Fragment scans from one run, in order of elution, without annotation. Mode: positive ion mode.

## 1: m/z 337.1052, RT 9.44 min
125.032:25; 132.983:39; 151.097:13; 153.097:50; 184.890:37; 216.922:52; 239.022:24; 269.865:32; 319.285:42; 321.295:31; 321.324:36; 337.106:100

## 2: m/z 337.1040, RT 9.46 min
97.103:38; 191.899:30; 194.915:15; 197.930:19; 200.959:22; 207.176:27; 291.951:27; 335.215:31; 337.104:100

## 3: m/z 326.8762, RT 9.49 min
90.975:58; 124.089:57; 158.961:100; 160.135:28; 160.835:28; 162.904:32; 162.967:11; 173.138:21; 186.138:44; 188.901:49; 190.899:36; 199.876:38; 210.159:52; 211.883:26; 214.949:40; 215.892:29; 228.894:55; 233.895:62; 238.884:35; 242.842:55; 243.850:41; 243.878:64; 261.893:30; 262.909:23; 278.847:38; 279.911:78; 280.799:42; 282.825:30; 284.904:38; 295.194:43; 310.207:34

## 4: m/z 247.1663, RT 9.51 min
107.963:32; 124.084:85; 135.964:36; 189.109:56; 199.994:34; 219.129:28; 247.167:100

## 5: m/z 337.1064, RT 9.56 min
168.041:52; 184.887:56; 190.901:57; 203.947:35; 205.807:14; 217.928:41; 219.065:5; 252.879:48; 275.855:35; 290.845:35; 293.945:35; 318.181:33; 319.288:57; 335.346:45; 337.105:100

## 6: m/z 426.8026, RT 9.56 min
90.977:77; 112.048:77; 120.990:69; 125.098:72; 148.983:54; 149.022:20; 163.112:77; 173.130:74; 184.887:80; 198.868:49; 207.027:100; 223.064:9; 242.839:42; 263.883:37; 277.134:63; 280.803:72; 310.831:60; 335.823:83; 358.967:63; 359.140:66; 382.411:92; 409.407:54; 411.268:65; 425.280:37

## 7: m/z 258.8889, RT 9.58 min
90.977:100; 119.967:40; 190.909:34; 202.119:24; 206.064:46; 207.101:5; 216.132:52; 217.124:45; 242.932:41

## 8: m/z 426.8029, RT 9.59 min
90.975:52; 139.116:39; 146.978:38; 158.038:15; 168.033:46; 184.889:31; 190.015:12; 226.946:26; 237.996:37; 242.847:29; 249.108:30; 263.009:35; 276.895:46; 289.903:29; 302.821:19; 310.827:31; 313.827:16; 378.815:26; 383.351:28; 392.147:11; 425.286:100

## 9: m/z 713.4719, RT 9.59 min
117.090:46; 183.027:73; 184.900:45; 189.054:47; 218.929:46; 238.899:46; 256.205:40; 284.814:36; 286.807:50; 291.079:35; 299.726:65; 302.206:58; 303.843:46; 317.167:67; 333.237:39; 368.772:46; 401.226:44; 403.215:65; 418.861:48; 420.795:49; 429.259:56; 432.287:37; 451.281:36; 467.811:49; 478.752:38; 479.762:36; 495.269:36; 519.266:41; 543.493:38; 556.922:39; 576.270:48; 583.076:38; 583.374:48; 710.986:100; 711.578:54; 711.717:47

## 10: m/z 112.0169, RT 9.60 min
87.927:100; 89.001:96; 109.011:29

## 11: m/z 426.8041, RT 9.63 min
90.976:100; 107.969:45; 115.962:50; 153.092:49; 159.168:34; 167.035:43; 184.893:46; 185.891:44; 186.011:34; 191.069:35; 191.093:39; 222.094:53; 258.895:25; 304.828:43; 310.830:42; 312.831:29; 313.838:34; 318.770:29; 343.167:32; 369.185:22; 411.908:23; 425.290:33

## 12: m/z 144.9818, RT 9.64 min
86.950:8; 94.046:12; 103.958:26; 104.045:13; 104.999:11; 121.966:100; 123.967:13; 131.961:13; 131.992:18; 144.984:79

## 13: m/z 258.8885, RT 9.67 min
80.944:18; 90.977:100; 104.008:21; 124.095:24; 183.137:16; 190.893:9; 207.133:17; 213.014:22; 213.127:19; 244.754:5; 255.888:14

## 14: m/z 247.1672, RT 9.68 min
80.951:43; 107.961:63; 122.123:6; 123.090:40; 124.092:57; 146.969:33; 149.031:61; 160.989:27; 184.887:31; 199.986:35; 207.142:30; 223.985:40; 247.164:100

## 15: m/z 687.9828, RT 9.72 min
173.151:29; 175.135:23; 176.101:21; 190.906:25; 191.906:20; 216.919:25; 217.927:30; 218.917:25; 226.958:22; 269.885:20; 285.009:23; 292.335:23; 303.819:25; 304.027:23; 309.275:100; 310.278:27; 312.237:23; 352.894:26; 353.900:24; 354.803:23; 384.247:24; 389.228:23; 397.389:21; 431.284:21; 471.706:22; 480.847:24; 571.941:20; 633.463:21; 685.987:42; 686.143:29; 686.453:38; 687.981:25

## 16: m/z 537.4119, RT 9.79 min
90.975:11; 158.962:12; 184.885:5; 208.896:8; 209.086:10; 217.083:8; 226.951:9; 240.922:6; 252.870:10; 265.138:11; 282.274:12; 282.822:7; 284.808:8; 300.864:8; 323.823:9; 341.825:10; 342.766:7; 346.819:10; 350.788:12; 352.800:11; 363.945:15; 369.797:5; 370.899:4; 399.290:10; 400.789:6; 420.711:6; 446.724:10; 446.834:5; 455.732:7; 465.781:6; 493.419:6; 495.399:6; 508.551:11; 529.208:9; 535.469:9; 537.412:100

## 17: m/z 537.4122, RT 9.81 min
107.968:20; 136.979:14; 140.065:22; 154.923:12; 168.039:20; 176.022:16; 185.894:12; 196.868:22; 203.073:16; 214.228:25; 242.845:22; 249.875:12; 252.888:12; 262.870:20; 282.271:30; 284.812:13; 285.812:14; 319.761:18; 325.998:27; 352.794:17; 370.891:14; 377.208:18; 382.753:16; 390.881:13; 396.023:14; 414.839:12; 420.780:18; 422.842:13; 426.751:17; 445.729:19; 490.702:11; 513.363:14; 525.291:13; 525.560:18; 526.823:21; 537.415:100

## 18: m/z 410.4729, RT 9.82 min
80.947:32; 90.973:20; 118.970:38; 182.087:12; 216.928:39; 225.087:42; 243.211:21; 250.882:32; 256.260:14; 258.914:36; 285.268:28; 324.811:20; 324.847:34; 345.236:21; 358.839:32; 387.004:25; 410.473:100

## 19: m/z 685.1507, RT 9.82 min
110.101:60; 117.091:48; 120.988:49; 149.131:57; 157.123:93; 174.152:49; 216.185:54; 221.227:53; 223.064:100; 226.943:52; 243.214:69; 284.866:56; 297.082:58; 297.292:56; 301.219:52; 325.220:48; 330.247:56; 331.220:60; 338.265:58; 360.252:70; 379.737:55; 389.244:73; 396.744:51; 414.961:63; 416.700:53; 439.289:57; 465.360:56; 467.305:51; 475.826:62; 480.316:57; 506.325:56; 525.337:67; 537.481:66; 555.366:63; 682.581:81; 685.150:63

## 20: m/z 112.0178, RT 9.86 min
88.010:46; 91.008:48; 97.011:76; 100.016:46; 101.015:49; 102.867:5; 103.035:18; 106.018:55; 110.018:100

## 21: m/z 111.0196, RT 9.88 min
83.993:32; 88.008:44; 97.011:43; 99.861:18; 100.020:44; 106.015:100; 108.102:18; 109.019:55

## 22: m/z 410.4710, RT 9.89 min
113.062:27; 149.131:34; 164.116:25; 184.884:31; 196.044:19; 200.236:32; 216.928:19; 226.955:17; 242.907:22; 274.960:30; 288.821:23; 317.727:17; 337.073:31; 338.850:20; 348.787:28; 356.139:23; 363.303:21; 404.826:20; 408.036:14; 410.474:100

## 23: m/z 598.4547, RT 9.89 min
146.112:57; 158.962:70; 175.134:43; 182.949:30; 226.948:100; 239.031:44; 246.255:12; 261.910:21; 284.818:26; 294.942:26; 307.224:23; 312.301:26; 346.870:40; 350.810:29; 362.926:31; 363.739:36; 398.380:36; 398.713:31; 427.843:25; 430.908:29; 430.974:27; 433.420:33; 434.841:25; 446.711:53; 453.835:33; 466.720:22; 486.035:30; 528.713:20; 538.167:31; 540.628:36; 550.747:33; 553.044:46; 557.471:16; 563.920:50; 581.460:29; 595.493:42

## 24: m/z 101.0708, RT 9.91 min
98.507:25; 101.070:100

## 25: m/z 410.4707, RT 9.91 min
140.067:21; 183.091:18; 218.920:22; 226.955:15; 236.912:19; 244.906:25; 275.907:12; 297.826:13; 320.244:10; 342.868:17; 410.472:100

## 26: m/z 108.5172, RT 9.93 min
108.516:100

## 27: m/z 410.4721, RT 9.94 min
82.945:20; 90.979:34; 147.012:22; 171.000:30; 176.975:3; 245.040:38; 253.958:32; 321.866:16; 366.806:24; 368.193:7; 407.390:17; 408.213:23; 410.473:100

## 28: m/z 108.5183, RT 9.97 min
87.004:26; 89.006:10; 89.951:7; 89.964:7; 97.008:13; 97.989:9; 98.014:100; 98.113:5; 99.017:14; 100.015:11; 103.061:4; 105.934:12; 106.016:12; 107.015:16

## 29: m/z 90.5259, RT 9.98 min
78.999:8; 79.017:40; 79.995:7; 87.005:10; 88.023:100; 88.120:3; 88.948:6; 89.003:9

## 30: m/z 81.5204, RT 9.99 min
79.016:100

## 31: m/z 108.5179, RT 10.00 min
86.068:12; 87.002:49; 89.007:15; 89.939:17; 89.952:15; 90.948:35; 95.943:14; 96.010:57; 96.069:11; 97.983:20; 98.013:100; 99.109:14; 99.948:13; 100.002:11; 103.016:11; 105.013:20; 106.012:12

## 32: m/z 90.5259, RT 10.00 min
78.995:14; 79.018:49; 80.016:16; 87.002:17; 88.022:100; 88.092:6

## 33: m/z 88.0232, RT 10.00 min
79.017:100; 88.025:58

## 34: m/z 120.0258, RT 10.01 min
81.096:20; 84.959:100; 88.004:22; 88.023:23; 96.007:26; 97.031:21; 98.046:6; 99.948:17; 101.942:22; 102.022:20; 102.971:73; 108.017:50; 109.005:22; 109.028:23; 111.019:29; 111.951:8; 112.885:21; 113.962:37; 115.964:14; 116.955:24; 116.970:12

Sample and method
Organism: Homo sapiens
MS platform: maXis
Study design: Skin swabs from a single volunteer were collected at psoriasis lesions and at nearby healthy skin to compare skin metabolites. The design is a pilot observational comparison of lesional versus healthy skin, with blanks and empty swabs.
Clinical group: healthy
Material: skin swab
Method: C18 reverse phase, ESI positive, maXis
Extract: ethanol-water (1:1)
Data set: Metabolites of psoriasis vs healthy skin Pilot study
